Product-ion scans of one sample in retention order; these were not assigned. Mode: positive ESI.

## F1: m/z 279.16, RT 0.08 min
57.0705 5
107.9922 4
149.0233 100
219.0565 5

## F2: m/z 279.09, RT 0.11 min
149.0232 100
219.0568 9
262.9546 5
279.0939 27

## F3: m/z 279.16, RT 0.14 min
68.0195 5
149.0234 100
219.0569 9

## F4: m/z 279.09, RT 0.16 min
57.0704 5
149.0234 100
167.8910 4
233.9270 4
279.0924 18

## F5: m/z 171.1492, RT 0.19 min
72.0450 61
83.0861 10
89.0713 100
155.1779 7
171.1490 81

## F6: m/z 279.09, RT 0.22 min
52.0554 5
71.0860 4
72.9719 4
73.0854 5
94.1305 4
149.0234 100
219.0581 10
279.0938 30

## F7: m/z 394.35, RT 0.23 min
51.2074 5
62.6649 5
63.8299 13
63.8333 100
73.1578 5
77.7958 5
93.9802 6
96.7738 22
309.8177 5
394.3467 43

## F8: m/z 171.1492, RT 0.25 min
72.0450 63
83.0861 12
89.0714 100
171.1492 67

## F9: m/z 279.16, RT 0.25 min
57.0706 4
65.2514 16
65.2548 7
69.4228 4
80.7940 4
90.2738 4
96.7669 5
98.3600 4
149.0233 100
277.3736 4

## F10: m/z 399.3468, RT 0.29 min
57.0706 52
71.0860 100
101.0600 82
111.0442 77
117.0683 15
129.0546 32

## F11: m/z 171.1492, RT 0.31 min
55.0547 5
72.0451 65
83.0862 19
89.0713 100
171.1491 81

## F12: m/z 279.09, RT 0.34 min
57.0706 4
71.0862 5
149.0232 100
219.0570 7
279.0932 35

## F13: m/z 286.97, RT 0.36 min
50.9579 41
51.9633 39
139.0058 93
174.9614 100
181.8911 47

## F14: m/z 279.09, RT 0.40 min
149.0233 100
191.9572 5
201.0461 7
219.0571 9
279.0926 34

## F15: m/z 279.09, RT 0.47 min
107.8490 4
149.0234 100
201.0456 4
279.0935 29

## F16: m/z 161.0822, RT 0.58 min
68.0500 39
79.0295 13
93.0452 67
95.0609 25
96.0448 26
119.0606 13
120.0559 61
121.0637 39
134.0715 22
161.0820 100

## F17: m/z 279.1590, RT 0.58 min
71.0860 5
149.0233 100
219.0561 7

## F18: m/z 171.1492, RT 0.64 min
72.0450 83
83.0860 11
87.0569 6
89.0714 92
171.1494 100

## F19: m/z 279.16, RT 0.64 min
57.0705 7
149.0235 100
219.0574 6

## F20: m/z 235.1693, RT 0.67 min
57.0705 63
125.1242 48
179.1067 79
216.1751 44
235.1689 100

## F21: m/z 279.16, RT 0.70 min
60.0920 5
71.0860 5
122.8650 5
149.0233 100

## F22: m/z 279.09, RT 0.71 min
57.0706 5
149.0232 100
225.9990 4
279.0930 21

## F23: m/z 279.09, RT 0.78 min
57.0706 5
57.8939 5
65.0475 26
68.0844 5
89.0184 4
149.0233 100
172.8906 5
219.0592 6
279.0928 30

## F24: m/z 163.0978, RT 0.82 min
54.0345 100
81.0451 74
95.0606 10
121.0635 8
121.0761 6
122.0713 78
123.0797 7
136.0868 30
140.0815 6
163.0975 83

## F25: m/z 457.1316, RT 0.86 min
63.8846 21
121.0649 2
127.0367 2
162.0288 8
169.0467 2
310.0546 1
317.0832 12
325.0885 6
426.1135 2
457.1310 100

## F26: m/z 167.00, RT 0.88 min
61.0113 31
78.0140 14
79.0217 42
134.9198 66
139.0003 20
141.0160 15
142.9669 60
143.9671 16
152.9304 17
157.0110 100

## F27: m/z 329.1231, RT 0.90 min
95.0495 55
123.0443 100
125.0596 20
141.0545 66
153.0547 30
169.0491 22
175.0750 16
187.0603 37
191.0701 15
311.1117 16

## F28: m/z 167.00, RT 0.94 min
61.0113 25
79.0217 30
116.9094 11
134.9198 54
139.0002 19
141.0161 15
142.9669 45
143.9674 12
152.9304 15
157.0109 100

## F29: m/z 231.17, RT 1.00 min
55.0549 5
83.0497 3
85.9801 12
101.0600 4
114.0915 100
115.0949 4
131.1179 20
213.1597 11
214.1439 6

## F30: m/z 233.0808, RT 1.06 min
159.0803 20
161.0599 20
165.0546 100
169.0648 20
175.0749 22
187.0750 37
189.0546 15
203.0701 44
205.0860 32
233.0806 50

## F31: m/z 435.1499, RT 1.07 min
85.0289 30
137.0601 12
141.0546 20
153.0545 37
165.0546 88
177.0544 22
183.0651 100
207.0650 20
219.0651 39
237.0759 13

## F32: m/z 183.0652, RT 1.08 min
81.0341 10
85.0289 33
109.0650 12
113.9639 9
123.0442 10
137.0597 100
151.0389 12
155.9747 15
165.0546 94
183.0652 81

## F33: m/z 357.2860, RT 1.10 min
96.0811 15
114.0916 94
131.1180 32
209.1649 24
227.1753 100
244.2018 57
322.2486 12
339.2754 14
340.2589 33
357.2858 48

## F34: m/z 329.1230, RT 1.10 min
173.0961 100
175.0752 56
189.0908 59
191.0701 48
201.0908 83
217.0859 74
219.1011 42
247.0963 63
251.0911 65
293.1016 47

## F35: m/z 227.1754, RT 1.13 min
63.9537 3
63.9575 3
69.0704 3
96.0812 26
113.1077 4
114.0915 14
167.0035 4
167.0700 1
209.1648 12
227.1753 100

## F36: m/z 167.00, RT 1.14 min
61.0113 22
79.0217 18
90.9482 8
134.9198 43
139.0002 18
141.0161 15
142.9669 33
143.9673 9
152.9304 12
157.0109 100

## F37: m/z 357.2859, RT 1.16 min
96.0813 16
114.0916 91
131.1179 27
209.1648 23
226.1912 10
227.1752 100
244.2018 49
339.2757 13
340.2589 30
357.2856 45

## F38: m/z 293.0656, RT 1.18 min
85.0289 44
159.0440 89
187.0390 76
193.0495 50
215.0338 73
219.0651 100
221.0444 88
247.0600 97
263.0549 43
275.0549 41

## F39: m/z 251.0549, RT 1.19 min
147.0440 12
173.0234 7
175.0389 22
177.0546 33
191.0337 27
205.0495 100
206.0533 7
219.0287 35
233.0443 67
233.1254 7

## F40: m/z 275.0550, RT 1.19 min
159.0441 100
187.0390 87
204.0417 34
205.0495 54
215.0339 46
219.0651 79
233.0443 51
247.0599 49
260.0312 92
275.0547 75

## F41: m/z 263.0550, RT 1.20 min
147.0440 21
175.0390 32
189.0547 11
195.0288 100
207.0655 15
217.0495 24
227.0337 13
230.0207 18
235.0602 18
245.0443 43

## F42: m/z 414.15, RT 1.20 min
158.1298 5
251.0897 11
265.1706 6
414.1450 100

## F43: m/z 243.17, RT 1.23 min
84.9602 3
85.0653 40
113.0600 28
114.0916 100
115.0949 3
131.1180 13
140.0467 3
155.0702 2
181.0495 2
208.1334 3

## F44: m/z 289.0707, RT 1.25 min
111.0441 21
123.0441 41
127.0391 8
135.0441 100
139.0389 47
149.0229 16
151.0392 24
163.0393 10
231.0656 20
259.0602 4

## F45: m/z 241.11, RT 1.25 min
64.0276 7
84.9601 98
102.9706 10
114.0915 7
162.9735 63
177.0544 8
180.9841 47
181.0857 100
182.0899 7
192.0780 55

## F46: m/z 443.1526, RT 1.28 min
86.0911 4
139.0399 4
281.0989 5
346.2326 5
353.3533 5
368.0751 4
415.7152 5
443.1516 100

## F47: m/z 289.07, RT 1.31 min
123.0445 100
135.0444 4
139.0392 22
145.0286 4
151.0390 5
163.0392 41
187.0394 5
205.0501 8
245.0448 31
271.0605 3

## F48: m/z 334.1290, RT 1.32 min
73.1023 14
99.8733 21
139.0392 27
188.1470 16
249.3117 16
257.8837 16
275.1105 100
279.2812 15
289.0410 14

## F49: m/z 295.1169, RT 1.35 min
109.0649 26
137.0596 38
149.0961 97
159.0804 20
175.1115 22
177.0910 29
187.0751 26
201.0911 21
203.1069 29
295.1175 100

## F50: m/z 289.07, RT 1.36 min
123.0443 100
124.0477 3
135.0440 3
139.0390 22
145.0284 3
151.0393 5
163.0391 38
187.0387 6
205.0498 7
245.0442 8

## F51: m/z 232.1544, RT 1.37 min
55.0549 5
69.0705 3
83.0496 2
96.0811 5
101.0600 5
114.0915 100
115.0755 4
115.0948 4
132.1019 17
214.1436 25

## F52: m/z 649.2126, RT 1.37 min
63.9177 15
119.0493 20
123.0441 22
137.0597 100
139.0388 13
147.0440 99
163.0389 23
179.0702 55
193.0493 19
299.0913 22

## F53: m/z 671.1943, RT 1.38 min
203.0523 6
321.0732 25
339.0836 23
357.0943 56
358.0978 5
381.1160 10
509.1387 5
519.1473 100
520.1498 11
671.1950 19

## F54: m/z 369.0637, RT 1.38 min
127.0389 4
139.0390 79
151.0390 11
163.0384 5
164.0466 8
201.0217 100
202.0241 5
218.0812 20
272.0681 11

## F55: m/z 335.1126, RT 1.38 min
137.0597 95
139.0391 29
147.0440 47
151.0389 26
163.0390 100
189.0911 18
193.0496 74
257.0813 17
267.0648 22
299.0921 18

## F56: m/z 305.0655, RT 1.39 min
123.0442 53
135.0442 9
139.0393 9
149.0233 6
155.0339 100
163.0391 8
167.0341 6
241.0494 9
259.0597 7
287.0551 5

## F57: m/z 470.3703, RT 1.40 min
96.0812 21
114.0916 100
209.1649 44
227.1753 83
244.2018 44
322.2487 30
340.2591 39
357.2859 41
453.3435 22
470.3699 37

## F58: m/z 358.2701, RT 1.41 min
96.0812 11
114.0915 100
132.1019 13
209.1648 12
227.1753 36
228.1593 68
245.1858 36
340.2591 13
341.2428 19
358.2697 21

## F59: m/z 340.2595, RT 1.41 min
69.0705 15
96.0811 77
113.1076 33
114.0915 87
209.1647 100
226.1913 13
227.1753 50
228.1591 10
322.2484 32
340.2591 61

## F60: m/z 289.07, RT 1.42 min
123.0442 100
135.0443 7
139.0388 29
145.0283 4
151.0394 6
163.0389 37
187.0394 5
205.0495 8
245.0441 8

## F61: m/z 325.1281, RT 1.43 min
135.0803 32
145.1012 100
159.0803 48
161.0962 36
173.0960 86
175.1115 30
185.0959 32
201.0912 73
219.1011 32
229.0857 40

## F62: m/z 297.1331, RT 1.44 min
145.1012 57
153.0542 15
159.1167 14
171.1169 30
173.0962 39
175.0753 35
185.0808 19
187.1117 95
215.1066 67
233.1171 100

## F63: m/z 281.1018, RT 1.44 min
81.0340 100
191.0703 31
192.0778 22
204.0780 37
219.0656 21
220.0730 26
221.0807 72
234.0887 24
235.0964 24
263.0914 30

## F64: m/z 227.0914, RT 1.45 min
137.0599 11
139.0755 23
152.0469 12
163.0391 8
166.0625 28
167.0703 100
178.0625 79
181.0860 21
195.0653 16
209.0809 32

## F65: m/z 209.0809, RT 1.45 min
151.0755 10
163.0393 5
166.0625 37
178.0626 100
179.0340 29
179.0664 9
181.0860 25
194.0575 89
195.0607 5
209.0807 23

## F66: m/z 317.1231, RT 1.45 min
81.0340 12
167.0703 30
178.0634 17
181.0861 18
182.0575 46
194.0576 81
197.0809 100
209.0811 26
235.0959 13
263.0916 12

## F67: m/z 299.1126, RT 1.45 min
182.0572 30
192.0782 100
194.0575 42
197.0808 63
208.0731 35
220.0730 52
223.0963 32
235.0968 48
236.0679 56
251.0914 40

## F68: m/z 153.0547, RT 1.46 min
82.0418 2
95.0131 4
110.0366 37
111.0447 4
111.9686 2
123.0084 3
125.0599 100
126.0633 3
139.0391 15
153.0547 39

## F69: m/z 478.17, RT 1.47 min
169.0497 100
177.8033 4
184.0730 88
185.0791 18
219.9416 5
294.9894 7
308.0759 4
473.9221 5

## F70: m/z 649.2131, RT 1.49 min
119.0492 21
123.0442 24
137.0596 96
139.0390 16
147.0440 100
163.0388 45
167.0703 16
179.0702 67
193.0494 26
299.0909 20

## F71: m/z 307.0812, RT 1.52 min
121.0286 20
133.0647 21
147.0440 55
161.0596 100
173.0597 31
189.0545 76
191.0336 39
201.0545 66
215.0700 23
243.0650 21

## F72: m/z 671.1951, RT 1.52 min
185.0422 8
203.0526 16
351.1031 7
357.0946 30
381.1157 21
491.1284 8
509.1429 25
519.1484 46
548.2145 5
671.1932 100

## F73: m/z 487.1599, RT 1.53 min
123.0442 58
137.0597 72
139.0391 15
147.0440 52
161.0595 11
163.0389 100
165.0548 21
179.0703 13
193.0496 35
299.0914 20

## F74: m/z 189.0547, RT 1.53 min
105.0702 12
114.0916 5
133.0648 86
134.0680 3
144.9472 3
161.0596 100
162.0629 5
171.0435 9
171.0555 13
189.0546 26

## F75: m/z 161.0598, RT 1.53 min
105.0702 8
115.0546 2
133.0648 55
134.0681 3
143.0493 2
161.0597 100

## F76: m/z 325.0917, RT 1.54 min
120.0573 10
121.0286 19
123.0442 7
147.0443 20
191.0338 100
192.0379 5
194.1178 6
201.0549 7
247.0608 9
265.0701 15

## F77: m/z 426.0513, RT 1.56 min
163.0391 10
223.9767 39
237.9560 62
241.9869 23
246.9924 100
265.0029 9
297.9935 7
314.9954 24
316.0023 8
343.9973 81

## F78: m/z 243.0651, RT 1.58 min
114.0915 4
121.0286 2
149.0233 86
150.0266 4
197.0597 2
215.0701 100
216.0735 8
243.0650 12

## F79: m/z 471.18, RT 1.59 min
113.0213 10
185.0423 17
203.0525 10
234.0862 100
235.0916 11
259.0789 20
277.1051 12
440.1668 10
441.1730 20
471.1833 91

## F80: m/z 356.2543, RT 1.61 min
85.0653 13
96.0811 9
113.0599 9
114.0916 100
131.1179 13
190.1227 6
207.1494 3
208.1331 20
227.1752 13
244.2021 6

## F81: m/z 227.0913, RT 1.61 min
73.0290 15
121.0649 14
140.0468 16
149.0598 19
155.0702 15
167.0702 100
168.0736 9
177.0546 22
181.0495 37
209.0804 9

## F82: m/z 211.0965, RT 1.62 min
93.0703 10
121.0651 16
137.0597 100
147.0438 10
149.0597 37
151.0755 11
166.0620 7
167.0702 94
179.0708 7
181.0858 21

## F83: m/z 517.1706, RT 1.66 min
123.0442 45
147.0443 13
163.0388 100
165.0547 11
167.0701 55
175.0391 8
177.0546 12
193.0495 35
297.0757 8
329.1020 11

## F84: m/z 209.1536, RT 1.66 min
107.0858 46
121.1014 35
125.0962 100
149.0960 83
151.1116 53
153.0909 30
167.0703 27
191.1429 35
203.9383 29
209.1533 54

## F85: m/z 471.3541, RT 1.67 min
114.0915 100
209.1647 39
227.1752 53
228.1592 82
245.1857 49
322.2484 30
341.2423 40
358.2696 53
453.3430 33
471.3534 40

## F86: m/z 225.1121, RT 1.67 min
151.0753 100
162.0674 26
165.0067 14
165.0910 58
167.0701 42
168.0781 29
192.0777 12
193.0859 30
210.0885 13
225.1118 16

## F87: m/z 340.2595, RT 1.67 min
69.0705 15
96.0811 87
113.1076 34
114.0915 91
209.1647 100
226.1910 12
227.1752 54
228.1588 11
322.2487 31
340.2592 61

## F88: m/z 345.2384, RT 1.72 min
96.0811 7
114.0915 100
115.0756 3
132.1018 16
137.0598 3
227.1751 8
228.1591 57
229.1626 3
245.1857 15
327.2273 19

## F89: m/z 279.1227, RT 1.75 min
145.1012 38
149.0231 33
159.1167 100
171.1162 21
173.0958 34
187.1114 63
197.0961 20
215.1062 43
237.0755 39
261.1122 20

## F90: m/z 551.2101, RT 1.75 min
189.0521 14
205.0468 100
206.0496 5
249.0730 11
250.0810 33
263.0887 15
293.0990 56
307.1147 53
308.1185 4
551.2112 15

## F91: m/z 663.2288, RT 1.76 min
107.0493 10
123.0442 35
137.0596 71
147.0441 19
165.0546 13
177.0545 100
179.0701 17
207.0649 6
211.0961 41
331.1178 9

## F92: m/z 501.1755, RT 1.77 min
107.0494 22
123.0442 26
135.0441 6
137.0596 5
147.0440 12
149.0598 6
165.0545 8
177.0546 100
178.0582 5
207.0653 5

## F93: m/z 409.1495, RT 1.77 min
69.0341 84
99.0444 73
159.0805 69
185.0961 71
201.0909 81
213.0910 100
229.0859 52
241.1220 52
267.1017 43
269.1167 43

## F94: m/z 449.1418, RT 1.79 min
56.9770 5
189.0526 6
226.1478 6
331.1154 28
387.1414 50
388.1438 6
403.1348 9
431.1304 100
432.1353 8
449.1414 91

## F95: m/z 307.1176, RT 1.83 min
95.0497 28
145.1009 47
157.1011 36
159.0803 26
173.0959 57
185.0962 34
201.0910 71
215.1064 37
229.0857 100
261.1114 27

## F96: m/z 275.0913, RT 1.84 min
95.0496 30
107.0495 39
123.0441 57
139.0389 93
145.1013 48
173.0960 72
185.0963 43
201.0909 100
211.0750 33
229.0857 59

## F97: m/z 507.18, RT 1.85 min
205.0470 100
206.0541 25
218.0534 5
219.0623 9
249.0739 8
293.0993 46
307.1148 52
308.1182 5
379.2687 14
507.1826 10

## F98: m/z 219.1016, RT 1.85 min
129.0698 14
131.0855 29
141.0697 16
157.0647 19
159.0804 31
169.0645 14
174.0674 48
189.0909 100
201.0909 43
219.1013 44

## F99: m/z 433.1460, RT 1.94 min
283.0598 42
295.0596 5
313.0700 56
323.0905 9
337.0697 16
367.0791 4
379.0801 5
389.1584 24
397.0894 5
433.1465 100

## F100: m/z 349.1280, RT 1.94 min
83.0496 44
181.1005 63
185.0957 45
197.0958 71
209.0961 45
225.0908 100
227.1069 42
243.1017 42
253.0854 72
271.0959 41

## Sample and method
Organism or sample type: Euphorbiaceae
Mass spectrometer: Q-Exactive Plus
Study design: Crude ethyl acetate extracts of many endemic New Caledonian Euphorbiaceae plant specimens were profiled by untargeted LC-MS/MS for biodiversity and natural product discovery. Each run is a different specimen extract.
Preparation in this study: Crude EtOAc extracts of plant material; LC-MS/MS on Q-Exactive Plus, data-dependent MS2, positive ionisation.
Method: Q-Exactive Plus, ddMS2, positive mode
Material: plant crude extract
Extract: ethyl acetate
Setting: New Caledonia
Study: New Caledonian Euphorbiaceae part2
